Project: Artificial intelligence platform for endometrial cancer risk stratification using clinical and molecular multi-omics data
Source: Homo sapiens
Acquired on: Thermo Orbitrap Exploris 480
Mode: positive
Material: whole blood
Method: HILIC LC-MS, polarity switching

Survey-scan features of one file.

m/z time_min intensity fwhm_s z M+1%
132.077 6.53 6.6e6 8 1 5
130.050 6.54 9.1e7 5 1 0
147.076 6.54 5.7e7 7 1 5
222.988 6.54 5.1e7 7 1 6
84.044 6.54 3.4e7 7 1 5
129.066 6.54 7.7e6 8 1 6
407.013 6.54 7.5e6 6 1 13
170.092 6.56 1.7e7 6 1 9
94.930 6.56 7.8e6 3 - -
229.155 6.57 4.4e7 5 1 12
156.077 6.58 6.3e7 5 1 7
110.071 6.58 2.8e7 5 1 5
207.014 6.59 1.0e7 4 1 7
104.992 6.60 2.2e7 3 - -
160.901 6.60 1.6e7 3 - -
200.068 6.60 9.4e6 3 1 9
178.059 6.60 6.8e6 3 1 7
144.927 6.62 2.7e7 5 - -
191.040 6.62 2.7e7 5 1 5
200.041 6.62 1.4e7 5 - -
150.014 6.62 8.2e6 5 - -
308.934 6.63 1.4e7 5 - -
554.942 6.64 8.6e6 7 1 16
316.921 6.65 1.1e7 7 - -
496.958 6.65 9.1e6 9 1 19
636.946 6.65 8.0e6 7 1 20
366.975 6.65 8.0e6 15 - -
250.949 6.65 7.8e6 6 - -
398.924 6.65 7.7e6 7 - -
284.973 6.66 4.3e7 12 1 8
202.969 6.66 2.2e7 10 1 5
808.938 6.66 1.8e7 17 - -
726.936 6.66 1.8e7 17 - -
644.933 6.66 1.7e7 16 - -
562.930 6.66 1.3e7 10 1 11
144.985 6.66 1.1e7 42 - -
480.927 6.66 9.1e6 9 1 9
800.952 6.66 8.5e6 7 1 18
120.966 6.66 8.3e6 10 - -
718.949 6.66 8.0e6 9 1 20
